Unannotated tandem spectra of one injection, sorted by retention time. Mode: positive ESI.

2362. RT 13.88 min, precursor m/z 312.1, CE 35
145.1 999
146.1 116
144.2 104

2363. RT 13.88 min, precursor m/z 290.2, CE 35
239.1 999
274.3 189
275.2 167
168.1 70
257.0 63
277.3 59
169.2 51
250.3 43
283.1 35
256.1 32
263.2 31
264.2 28
222.2 27
221.1 27
246.2 26
236.1 26
247.2 24
251.1 23
248.3 23
89.1 21

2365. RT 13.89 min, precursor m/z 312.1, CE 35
144.1 999
145.1 60

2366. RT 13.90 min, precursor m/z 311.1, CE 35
144.0 999
145.0 20

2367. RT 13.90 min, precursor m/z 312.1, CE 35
145.1 999
146.1 117
144.2 93

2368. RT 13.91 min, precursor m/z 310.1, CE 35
144.1 999
145.2 23

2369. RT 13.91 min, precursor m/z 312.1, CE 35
146.1 999
144.1 219
145.2 82
296.3 26

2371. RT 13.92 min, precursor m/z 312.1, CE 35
144.0 999
145.1 55

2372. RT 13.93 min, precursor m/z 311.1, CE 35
144.0 999

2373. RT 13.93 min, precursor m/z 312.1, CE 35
145.1 999
146.0 128
144.1 87
295.2 24

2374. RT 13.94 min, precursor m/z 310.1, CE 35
144.0 999
292.1 39
145.2 29
167.2 24
166.1 22
281.9 22

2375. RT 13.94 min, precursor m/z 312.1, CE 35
146.0 999
144.1 229
296.2 56
297.1 41

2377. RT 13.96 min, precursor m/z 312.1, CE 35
144.0 999
145.1 67

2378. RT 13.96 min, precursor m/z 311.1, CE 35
144.0 999
293.3 38

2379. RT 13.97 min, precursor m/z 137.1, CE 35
90.0 999
91.1 81
120.0 51
119.0 44
95.0 42
81.1 31
125.2 21

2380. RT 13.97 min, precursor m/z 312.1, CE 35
145.1 999
146.1 152
295.2 124
144.0 72
267.1 32
304.0 31
190.0 27
296.2 23
191.1 22

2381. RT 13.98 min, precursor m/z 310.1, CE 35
144.1 999
292.2 158
295.4 48
282.1 44
293.1 42
114.2 33
281.4 31
264.3 30
252.3 30
166.2 28
145.0 28
263.5 28
265.2 26
142.0 25
310.3 25
291.3 23
269.0 22
268.2 20

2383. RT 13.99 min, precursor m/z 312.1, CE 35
144.0 999
145.1 65

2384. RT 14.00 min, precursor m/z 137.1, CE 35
90.0 999
91.0 80
120.1 42
119.0 40
95.0 40
81.1 31
109.0 20

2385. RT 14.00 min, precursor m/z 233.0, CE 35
191.9 999
209.8 310
218.0 132
215.2 114
216.2 63
187.1 62
195.0 61
174.2 52
177.0 47
153.1 38
214.4 37
223.7 21

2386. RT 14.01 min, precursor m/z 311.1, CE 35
144.0 999
293.2 141
265.1 49
145.0 38
294.1 33
190.2 21

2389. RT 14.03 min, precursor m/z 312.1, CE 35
144.1 999
145.1 82
293.2 46
267.2 41
266.1 33
294.2 30
295.1 22
146.2 21

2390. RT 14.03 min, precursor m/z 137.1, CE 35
90.0 999
91.1 72
95.0 41
120.0 38
119.0 31
81.1 28

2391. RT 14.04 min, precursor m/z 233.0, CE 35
191.9 999
209.8 322
217.9 176
215.1 89
174.1 64
194.9 55
216.2 47
187.1 42
153.0 37
176.9 37
214.2 25
224.0 20

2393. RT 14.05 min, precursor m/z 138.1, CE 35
91.0 999
120.0 86
117.2 49
126.1 44
110.1 27

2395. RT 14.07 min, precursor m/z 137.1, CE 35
90.0 999
91.0 322
89.0 309
119.0 62
81.0 61
120.0 61
95.1 54
117.1 33
109.2 24

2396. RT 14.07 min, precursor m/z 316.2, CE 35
270.2 999
298.2 877
271.1 565
296.1 489
253.0 394
298.9 358
307.4 285
297.5 239
287.6 187
275.1 178
308.3 161
274.4 160
306.7 157
103.1 155
316.5 136
255.2 123
301.2 114
269.0 110
183.2 104
279.2 104
273.3 103
105.0 100

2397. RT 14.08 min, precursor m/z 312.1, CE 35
144.0 999
266.1 388
283.8 99
294.2 60

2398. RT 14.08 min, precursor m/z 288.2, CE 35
270.4 999
85.0 164
259.3 30
272.0 29
273.3 28
279.1 28
253.0 28
279.8 26
103.1 22
243.2 21
242.2 20

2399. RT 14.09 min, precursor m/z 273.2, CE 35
255.1 999
256.1 320
104.9 199
232.1 184
231.3 176
264.1 149
186.9 134
259.2 121
213.0 113
166.9 112
227.1 102
250.0 89
195.2 88
258.3 87
245.2 83
228.1 75
242.5 72
182.1 70
199.1 65
169.1 63
257.2 60
216.5 60

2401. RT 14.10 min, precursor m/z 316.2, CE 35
270.2 999
271.1 792
269.1 779
297.2 586
298.3 584
299.2 420
296.2 315
104.9 263
253.0 242
295.1 196
274.0 194
247.9 189
300.2 172
287.1 152
255.5 147
294.1 133
180.1 133
306.2 112
256.5 109
225.2 105
288.1 103
316.3 99

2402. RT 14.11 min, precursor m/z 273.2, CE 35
255.1 999
256.1 299
104.9 224
213.1 180
232.0 162
227.0 145
263.9 137
259.3 134
195.1 125
167.0 124
186.9 120
231.2 113
242.4 97
245.1 85
241.3 81
182.1 79
237.2 67
228.3 55
249.8 51
216.5 51
212.1 46
273.0 45

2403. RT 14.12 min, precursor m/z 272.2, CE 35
254.0 999
241.7 550
231.0 253
255.1 248
105.0 228
166.2 173
194.1 167
236.0 166
227.2 159
212.2 155
272.2 133
240.2 129
185.9 123
230.3 108
257.2 108
226.3 103
214.3 98
228.2 97
263.5 97
174.3 93
167.1 88
104.3 88

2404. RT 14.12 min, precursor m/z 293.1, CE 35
275.2 999
157.1 701
156.1 464
276.2 288
158.2 224
191.1 212
284.0 176
264.2 164
249.3 135
185.2 134
263.3 133
240.9 131
209.2 128
278.4 127
243.3 124
251.3 123
257.1 117
246.6 110
277.4 108
203.1 107
274.3 107
247.2 104

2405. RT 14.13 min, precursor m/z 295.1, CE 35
158.1 999
277.2 642
191.1 203
249.2 130
286.0 126
250.3 115
267.3 87
238.4 87
235.1 84
217.2 81
278.2 81
222.7 75
266.3 74
264.2 71
209.1 67
224.4 65
253.4 60
251.2 58
265.3 53
135.1 52
237.3 50
95.0 46

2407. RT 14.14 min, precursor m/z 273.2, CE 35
104.9 999
254.0 732
255.1 638
87.0 210
194.1 180
213.1 173
196.1 169
212.1 169
167.0 168
185.9 165
227.2 163
195.0 150
241.5 148
256.1 147
231.0 128
242.3 124
236.0 110
237.1 110
187.0 82
185.2 80
211.2 77
257.2 77

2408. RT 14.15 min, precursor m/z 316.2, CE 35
270.2 999
298.2 552
271.2 336
179.1 312
296.1 297
180.1 265
299.1 213
269.5 211
307.0 166
287.8 144
248.2 135
253.3 122
104.9 115
247.3 115
297.2 106
183.0 84
201.5 83
280.0 79
293.1 69
202.3 67
272.3 65
286.0 62

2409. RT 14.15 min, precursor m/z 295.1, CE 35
158.1 999
277.2 296
191.1 75
286.2 59
250.2 58
253.1 57
249.2 52
278.2 48
237.1 47
259.1 42
192.2 41
280.2 40
267.2 40
236.1 31
190.2 31
225.4 30
159.1 30
176.9 29
245.3 28
248.4 26
234.6 26
274.3 25

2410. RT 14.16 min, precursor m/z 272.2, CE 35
254.0 999
241.8 603
105.0 329
194.1 294
255.2 263
212.2 235
220.3 125
167.0 121
272.2 119
227.2 116
262.9 116
231.1 113
240.3 110
181.1 105
186.0 101
230.1 97
87.0 97
214.4 95
219.6 84
257.4 84
226.3 82
244.2 82

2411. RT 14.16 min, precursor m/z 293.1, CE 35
157.1 999
156.1 519
158.0 431
275.2 301
191.1 132
263.2 85
284.0 82
276.0 79
246.2 78
209.0 67
233.3 57
261.5 50
249.3 49
257.4 49
237.3 40
247.3 39
243.4 39
232.3 38
258.2 35
173.0 33
125.0 31
189.2 27

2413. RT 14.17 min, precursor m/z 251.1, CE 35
219.5 999
233.1 409
232.2 261
223.3 252
210.3 239
218.2 229
224.3 203
220.5 185
234.2 184
196.3 176
228.5 167
175.0 152
197.6 150
209.2 144
222.1 137
242.8 128
226.5 120
235.3 119
204.1 108
198.3 106
230.5 98
207.2 94

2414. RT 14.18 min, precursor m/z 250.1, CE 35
219.6 999
218.0 494
197.7 485
232.1 286
219.0 283
220.3 249
208.2 245
209.1 199
196.1 183
235.2 178
222.2 144
221.3 113
187.4 70
240.8 68
227.0 63
210.3 60
189.4 59
204.3 59
233.1 55
228.0 52
228.8 51
179.0 40

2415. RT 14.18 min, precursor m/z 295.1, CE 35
158.0 999
277.2 182
191.0 54
249.2 50
235.2 40
278.3 38
265.2 37
251.2 32
253.2 29
192.2 29
276.2 27
286.1 26
159.2 26
266.2 24
245.3 22
248.3 22
238.2 21

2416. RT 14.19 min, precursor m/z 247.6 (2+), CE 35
217.4 999
195.5 284
196.2 54
208.4 51
226.4 45
216.5 43
187.0 21

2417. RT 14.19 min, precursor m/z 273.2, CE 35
255.0 999
195.0 387
213.2 376
105.0 316
256.1 269
182.1 158
231.0 143
237.0 138
167.0 132
106.9 90
151.0 86
245.3 79
228.2 74
227.2 73
211.1 71
87.1 69
232.0 69
241.9 57
217.2 51
124.9 50
259.3 48
186.6 48

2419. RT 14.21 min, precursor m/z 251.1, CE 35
219.6 999
197.4 359
210.3 332
233.2 316
224.3 313
220.5 311
218.3 258
234.2 249
222.0 228
232.2 225
208.1 224
223.1 186
235.2 168
204.3 161
198.3 150
205.2 145
209.2 133
188.2 96
206.2 94
196.2 92
207.2 86
123.2 80

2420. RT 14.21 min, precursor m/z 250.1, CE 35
219.5 999
218.2 433
232.1 418
220.2 384
197.5 376
208.2 268
235.2 234
209.2 223
196.3 163
198.3 160
221.3 156
204.0 136
233.0 117
227.0 113
167.8 94
222.1 90
190.1 81
203.2 81
210.7 75
194.2 63
188.0 57
199.2 43

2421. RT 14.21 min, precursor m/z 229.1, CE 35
169.2 999
168.5 206
211.1 192
151.0 180
131.1 66
212.2 57
220.0 55
153.2 50
167.1 39
183.2 32
187.1 32
193.1 30
229.0 26
188.0 25
155.4 24
159.3 23
182.2 21
173.2 20

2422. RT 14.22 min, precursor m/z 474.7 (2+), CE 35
360.4 999
361.4 230
247.4 55
456.2 45
246.6 38
248.2 22

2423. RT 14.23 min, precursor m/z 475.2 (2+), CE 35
361.3 999
360.5 879
247.9 80
457.3 67
247.1 60
362.2 55
456.5 23

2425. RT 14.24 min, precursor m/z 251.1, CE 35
219.8 999
233.1 701
210.1 438
218.3 382
209.2 366
203.9 347
232.1 323
227.0 258
223.2 244
230.8 243
195.1 241
234.2 240
197.6 228
196.2 222
224.2 218
221.1 207
205.2 187
208.2 186
215.2 184
235.3 183
242.1 168
238.1 159

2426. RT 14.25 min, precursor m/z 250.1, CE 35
219.5 999
218.3 558
220.3 514
197.8 381
232.2 255
209.1 247
235.3 198
222.2 191
208.3 173
196.1 126
226.9 113
210.5 107
221.3 97
204.2 96
250.2 91
203.2 90
188.3 77
228.7 72
233.2 64
241.1 61
175.2 58
231.6 53

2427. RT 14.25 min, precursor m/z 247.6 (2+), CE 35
217.4 999
195.5 340
208.4 46
226.0 39
226.7 33
218.1 27
165.4 24
238.4 23

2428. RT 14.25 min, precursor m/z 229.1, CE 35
168.9 999
211.1 197
151.1 145
212.2 83
131.2 58
219.9 55
187.9 50
193.2 45
153.2 44
176.8 37
201.2 35
198.8 33
150.5 30
183.1 30
187.2 29
155.2 26
167.2 26
182.1 25
185.2 23
173.1 23
229.1 22
154.2 21

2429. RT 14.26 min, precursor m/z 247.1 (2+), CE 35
216.9 999
194.9 231
195.8 132
217.6 111
208.3 38
226.2 32
207.5 28
225.6 28
186.4 27
237.9 26
187.2 25
164.9 20

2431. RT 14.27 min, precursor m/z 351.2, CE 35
186.2 999
185.2 773
187.2 335
184.1 205
329.1 54
311.2 36

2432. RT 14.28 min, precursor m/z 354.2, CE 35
186.2 999
187.1 553
185.4 164

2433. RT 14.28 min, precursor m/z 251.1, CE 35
233.1 999
241.9 509
227.8 434
234.2 431
117.0 305
175.1 290
223.3 261
236.1 248
209.3 238
208.4 218
251.2 177
205.1 167
215.2 156
195.1 145
210.2 133
193.0 130
191.1 128
222.4 124
228.7 116
220.4 114
189.1 107
239.3 105

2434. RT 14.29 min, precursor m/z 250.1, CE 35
209.0 999
232.1 731
227.0 717
235.1 692
219.5 634
241.0 621
208.2 542
203.2 397
218.2 360
222.1 329
233.1 288
241.8 283
204.2 241
221.4 213
191.2 202
220.2 193
197.5 172
250.2 170
205.1 163
234.1 160
206.0 147
229.1 134

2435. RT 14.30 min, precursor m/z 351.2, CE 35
184.2 999
185.2 900
183.2 559
186.2 303
182.2 59
187.2 36
333.3 24

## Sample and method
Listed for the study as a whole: Medicago truncatula, blank sample
Instrument: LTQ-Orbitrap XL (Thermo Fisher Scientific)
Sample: cultivar: Jemalong A17; organism: Medicago truncatula; tissue: shoot; treatment: 13C-labeled
Study: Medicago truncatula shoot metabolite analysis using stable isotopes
